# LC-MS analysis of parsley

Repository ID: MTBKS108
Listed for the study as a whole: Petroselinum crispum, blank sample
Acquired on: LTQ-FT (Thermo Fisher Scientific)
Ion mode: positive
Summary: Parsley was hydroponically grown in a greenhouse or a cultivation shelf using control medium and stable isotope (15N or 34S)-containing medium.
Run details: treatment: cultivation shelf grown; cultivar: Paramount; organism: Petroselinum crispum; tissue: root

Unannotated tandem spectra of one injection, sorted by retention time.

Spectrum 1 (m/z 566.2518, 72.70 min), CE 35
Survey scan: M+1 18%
mz=271.0889 RelativeIntensity=109; mz=272.1970 RelativeIntensity=132; mz=401.3234 RelativeIntensity=203; mz=404.2990 RelativeIntensity=148; mz=419.3098 RelativeIntensity=181; mz=437.3103 RelativeIntensity=137; mz=473.4011 RelativeIntensity=103; mz=492.9761 RelativeIntensity=123; mz=548.2150 RelativeIntensity=999; mz=557.1379 RelativeIntensity=115

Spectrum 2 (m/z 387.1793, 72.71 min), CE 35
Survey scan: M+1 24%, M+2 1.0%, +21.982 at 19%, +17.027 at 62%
mz=119.0324 RelativeIntensity=287; mz=127.0076 RelativeIntensity=450; mz=136.9716 RelativeIntensity=108; mz=144.9933 RelativeIntensity=169; mz=232.9748 RelativeIntensity=186; mz=245.0371 RelativeIntensity=216; mz=263.0301 RelativeIntensity=594; mz=265.1564 RelativeIntensity=344; mz=281.0552 RelativeIntensity=999; mz=369.3308 RelativeIntensity=189

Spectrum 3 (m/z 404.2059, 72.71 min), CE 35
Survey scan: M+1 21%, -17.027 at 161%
mz=211.1398 RelativeIntensity=26; mz=274.2109 RelativeIntensity=47; mz=368.2658 RelativeIntensity=23; mz=369.2756 RelativeIntensity=30; mz=375.2317 RelativeIntensity=36; mz=385.3159 RelativeIntensity=56; mz=387.3015 RelativeIntensity=999

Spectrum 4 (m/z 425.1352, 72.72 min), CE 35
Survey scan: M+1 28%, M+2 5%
mz=147.0362 RelativeIntensity=125; mz=224.9892 RelativeIntensity=171; mz=237.1076 RelativeIntensity=227; mz=362.8044 RelativeIntensity=113; mz=365.1158 RelativeIntensity=190; mz=378.3550 RelativeIntensity=999; mz=379.2253 RelativeIntensity=249; mz=381.2196 RelativeIntensity=146; mz=406.2995 RelativeIntensity=644; mz=407.3540 RelativeIntensity=386

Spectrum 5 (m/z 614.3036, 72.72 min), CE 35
mz=415.2437 RelativeIntensity=111; mz=493.2052 RelativeIntensity=148; mz=497.8775 RelativeIntensity=124; mz=537.8978 RelativeIntensity=122; mz=539.3565 RelativeIntensity=230; mz=568.4966 RelativeIntensity=150; mz=581.8122 RelativeIntensity=160; mz=582.5788 RelativeIntensity=98; mz=595.4549 RelativeIntensity=805; mz=596.4731 RelativeIntensity=999

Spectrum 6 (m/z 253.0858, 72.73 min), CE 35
mz=129.1174 RelativeIntensity=113; mz=151.0509 RelativeIntensity=999; mz=192.9064 RelativeIntensity=71; mz=194.9710 RelativeIntensity=74; mz=197.1341 RelativeIntensity=92; mz=217.1205 RelativeIntensity=84; mz=225.2734 RelativeIntensity=155; mz=234.2608 RelativeIntensity=74; mz=235.1793 RelativeIntensity=330; mz=238.1615 RelativeIntensity=157

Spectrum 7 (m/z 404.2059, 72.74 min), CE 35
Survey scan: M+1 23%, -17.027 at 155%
mz=211.0367 RelativeIntensity=25; mz=234.2037 RelativeIntensity=27; mz=274.2050 RelativeIntensity=76; mz=275.3062 RelativeIntensity=35; mz=368.2741 RelativeIntensity=39; mz=369.2285 RelativeIntensity=31; mz=375.2940 RelativeIntensity=44; mz=385.3869 RelativeIntensity=77; mz=386.4606 RelativeIntensity=474; mz=387.2826 RelativeIntensity=999

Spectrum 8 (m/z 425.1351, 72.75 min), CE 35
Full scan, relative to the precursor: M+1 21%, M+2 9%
mz=129.9985 RelativeIntensity=160; mz=147.0584 RelativeIntensity=145; mz=225.1058 RelativeIntensity=171; mz=226.1913 RelativeIntensity=148; mz=365.3967 RelativeIntensity=231; mz=367.3663 RelativeIntensity=243; mz=378.3463 RelativeIntensity=999; mz=379.3518 RelativeIntensity=197; mz=406.2599 RelativeIntensity=903; mz=407.2785 RelativeIntensity=590

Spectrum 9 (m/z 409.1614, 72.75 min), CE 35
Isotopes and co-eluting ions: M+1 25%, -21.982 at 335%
mz=261.2292 RelativeIntensity=77; mz=289.2037 RelativeIntensity=113; mz=327.3152 RelativeIntensity=57; mz=355.4008 RelativeIntensity=50; mz=372.3256 RelativeIntensity=999; mz=373.3008 RelativeIntensity=510; mz=374.2992 RelativeIntensity=42; mz=390.2949 RelativeIntensity=977; mz=391.3195 RelativeIntensity=614; mz=392.3676 RelativeIntensity=80

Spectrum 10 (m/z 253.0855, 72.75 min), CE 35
mz=95.0162 RelativeIntensity=42; mz=129.1497 RelativeIntensity=109; mz=141.1657 RelativeIntensity=55; mz=151.0770 RelativeIntensity=999; mz=152.0479 RelativeIntensity=54; mz=167.1041 RelativeIntensity=47; mz=197.2077 RelativeIntensity=77; mz=225.1705 RelativeIntensity=170; mz=235.2333 RelativeIntensity=81; mz=238.2024 RelativeIntensity=119

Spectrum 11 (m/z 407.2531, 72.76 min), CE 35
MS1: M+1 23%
mz=260.2012 RelativeIntensity=85; mz=261.1991 RelativeIntensity=73; mz=278.2864 RelativeIntensity=47; mz=326.3014 RelativeIntensity=81; mz=371.3230 RelativeIntensity=999; mz=372.2969 RelativeIntensity=712; mz=373.3437 RelativeIntensity=147; mz=389.3357 RelativeIntensity=777; mz=390.2911 RelativeIntensity=717; mz=391.3479 RelativeIntensity=169

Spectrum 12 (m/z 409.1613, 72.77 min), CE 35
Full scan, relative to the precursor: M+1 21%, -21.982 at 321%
mz=261.1860 RelativeIntensity=87; mz=289.1566 RelativeIntensity=141; mz=355.3497 RelativeIntensity=39; mz=362.3623 RelativeIntensity=37; mz=372.2894 RelativeIntensity=999; mz=373.3179 RelativeIntensity=484; mz=374.2817 RelativeIntensity=45; mz=390.2870 RelativeIntensity=921; mz=391.3062 RelativeIntensity=582; mz=392.3391 RelativeIntensity=79

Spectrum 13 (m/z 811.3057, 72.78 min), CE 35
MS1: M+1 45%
mz=532.9998 RelativeIntensity=241; mz=534.5898 RelativeIntensity=832; mz=552.5843 RelativeIntensity=384; mz=648.7824 RelativeIntensity=264; mz=738.0640 RelativeIntensity=354; mz=774.5829 RelativeIntensity=272; mz=778.4745 RelativeIntensity=986; mz=779.6198 RelativeIntensity=274; mz=792.5907 RelativeIntensity=999; mz=793.4792 RelativeIntensity=477

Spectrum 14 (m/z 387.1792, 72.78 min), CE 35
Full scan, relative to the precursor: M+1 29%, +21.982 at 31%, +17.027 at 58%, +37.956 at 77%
mz=127.0668 RelativeIntensity=671; mz=263.1985 RelativeIntensity=382; mz=264.0546 RelativeIntensity=391; mz=266.1835 RelativeIntensity=311; mz=281.1087 RelativeIntensity=892; mz=282.0801 RelativeIntensity=595; mz=296.3386 RelativeIntensity=999; mz=355.1470 RelativeIntensity=946; mz=369.3000 RelativeIntensity=380; mz=370.3037 RelativeIntensity=633

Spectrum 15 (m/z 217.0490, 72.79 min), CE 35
mz=145.0160 RelativeIntensity=24; mz=161.0220 RelativeIntensity=27; mz=173.0553 RelativeIntensity=155; mz=189.0363 RelativeIntensity=83; mz=199.1007 RelativeIntensity=27; mz=202.0992 RelativeIntensity=999

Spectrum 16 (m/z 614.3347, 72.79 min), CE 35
mz=382.2181 RelativeIntensity=209; mz=397.2977 RelativeIntensity=148; mz=427.3256 RelativeIntensity=178; mz=555.4810 RelativeIntensity=230; mz=568.4780 RelativeIntensity=256; mz=577.0911 RelativeIntensity=168; mz=582.3844 RelativeIntensity=155; mz=595.4796 RelativeIntensity=664; mz=596.6019 RelativeIntensity=999; mz=605.2304 RelativeIntensity=204

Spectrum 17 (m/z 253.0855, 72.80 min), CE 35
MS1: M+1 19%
mz=128.9917 RelativeIntensity=94; mz=150.9747 RelativeIntensity=999; mz=152.0690 RelativeIntensity=126; mz=167.0246 RelativeIntensity=67; mz=197.0909 RelativeIntensity=36; mz=225.1403 RelativeIntensity=103; mz=226.1751 RelativeIntensity=32; mz=235.2257 RelativeIntensity=33; mz=238.0821 RelativeIntensity=167; mz=239.0948 RelativeIntensity=36

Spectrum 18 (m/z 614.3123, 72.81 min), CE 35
mz=541.5137 RelativeIntensity=174; mz=553.5027 RelativeIntensity=204; mz=568.5340 RelativeIntensity=368; mz=571.2093 RelativeIntensity=215; mz=580.5478 RelativeIntensity=256; mz=585.0288 RelativeIntensity=384; mz=587.2652 RelativeIntensity=189; mz=595.3310 RelativeIntensity=914; mz=596.2449 RelativeIntensity=999; mz=602.3849 RelativeIntensity=181

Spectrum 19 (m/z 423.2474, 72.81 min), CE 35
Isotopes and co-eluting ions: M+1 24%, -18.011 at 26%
mz=129.9837 RelativeIntensity=75; mz=147.0840 RelativeIntensity=202; mz=173.1270 RelativeIntensity=55; mz=225.0683 RelativeIntensity=342; mz=277.2546 RelativeIntensity=74; mz=363.3917 RelativeIntensity=41; mz=367.4283 RelativeIntensity=55; mz=377.3606 RelativeIntensity=999; mz=405.3538 RelativeIntensity=836; mz=406.3803 RelativeIntensity=65

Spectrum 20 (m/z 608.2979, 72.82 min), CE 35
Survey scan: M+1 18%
mz=403.3117 RelativeIntensity=999; mz=421.3006 RelativeIntensity=32; mz=533.3282 RelativeIntensity=23; mz=590.2964 RelativeIntensity=20

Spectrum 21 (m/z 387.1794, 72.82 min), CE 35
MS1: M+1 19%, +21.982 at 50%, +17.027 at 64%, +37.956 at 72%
mz=127.0660 RelativeIntensity=299; mz=263.0586 RelativeIntensity=189; mz=264.1467 RelativeIntensity=420; mz=281.2149 RelativeIntensity=383; mz=282.2828 RelativeIntensity=549; mz=316.0967 RelativeIntensity=190; mz=342.3421 RelativeIntensity=255; mz=355.1106 RelativeIntensity=999; mz=369.2894 RelativeIntensity=448; mz=370.3372 RelativeIntensity=876

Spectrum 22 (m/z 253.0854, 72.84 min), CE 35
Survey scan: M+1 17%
mz=129.0272 RelativeIntensity=90; mz=130.0557 RelativeIntensity=36; mz=151.0023 RelativeIntensity=999; mz=151.9953 RelativeIntensity=146; mz=179.0668 RelativeIntensity=36; mz=185.1631 RelativeIntensity=41; mz=197.1261 RelativeIntensity=58; mz=225.2177 RelativeIntensity=85; mz=238.2171 RelativeIntensity=166; mz=239.1606 RelativeIntensity=32

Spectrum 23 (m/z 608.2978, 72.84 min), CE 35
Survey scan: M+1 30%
mz=403.2847 RelativeIntensity=999; mz=421.1262 RelativeIntensity=33; mz=533.3057 RelativeIntensity=25

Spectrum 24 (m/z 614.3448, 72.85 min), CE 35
mz=227.0323 RelativeIntensity=217; mz=325.3340 RelativeIntensity=201; mz=539.4243 RelativeIntensity=238; mz=540.7220 RelativeIntensity=669; mz=563.9387 RelativeIntensity=214; mz=567.5094 RelativeIntensity=413; mz=568.4241 RelativeIntensity=263; mz=582.3805 RelativeIntensity=199; mz=595.5790 RelativeIntensity=778; mz=596.2969 RelativeIntensity=999

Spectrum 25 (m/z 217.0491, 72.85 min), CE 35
mz=161.0517 RelativeIntensity=32; mz=173.0004 RelativeIntensity=160; mz=188.9935 RelativeIntensity=101; mz=199.0941 RelativeIntensity=47; mz=201.9834 RelativeIntensity=999; mz=203.1371 RelativeIntensity=20

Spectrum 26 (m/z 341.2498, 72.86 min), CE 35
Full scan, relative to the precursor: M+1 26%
mz=205.1330 RelativeIntensity=31; mz=233.2346 RelativeIntensity=30; mz=307.3597 RelativeIntensity=29; mz=325.2416 RelativeIntensity=999; mz=326.3466 RelativeIntensity=32

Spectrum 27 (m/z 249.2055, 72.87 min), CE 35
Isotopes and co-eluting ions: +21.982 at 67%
mz=114.9850 RelativeIntensity=355; mz=173.0402 RelativeIntensity=999; mz=190.1777 RelativeIntensity=167; mz=202.9858 RelativeIntensity=212; mz=204.2151 RelativeIntensity=90; mz=205.0930 RelativeIntensity=63; mz=207.0447 RelativeIntensity=103; mz=221.1716 RelativeIntensity=185; mz=231.0641 RelativeIntensity=401; mz=234.0271 RelativeIntensity=188

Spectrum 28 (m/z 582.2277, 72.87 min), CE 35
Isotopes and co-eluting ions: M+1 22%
mz=343.2318 RelativeIntensity=28; mz=350.1423 RelativeIntensity=39; mz=435.2504 RelativeIntensity=614; mz=453.1464 RelativeIntensity=999; mz=507.3148 RelativeIntensity=322; mz=516.9213 RelativeIntensity=42; mz=546.1061 RelativeIntensity=26; mz=563.5722 RelativeIntensity=47; mz=564.4193 RelativeIntensity=44; mz=572.7711 RelativeIntensity=27

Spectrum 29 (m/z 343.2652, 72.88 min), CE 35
mz=205.0393 RelativeIntensity=35; mz=233.1302 RelativeIntensity=24; mz=247.2462 RelativeIntensity=22; mz=307.3841 RelativeIntensity=38; mz=325.2104 RelativeIntensity=999; mz=326.3354 RelativeIntensity=29

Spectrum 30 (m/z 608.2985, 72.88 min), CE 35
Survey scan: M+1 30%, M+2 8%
mz=403.3112 RelativeIntensity=999; mz=404.2816 RelativeIntensity=225; mz=421.1332 RelativeIntensity=36
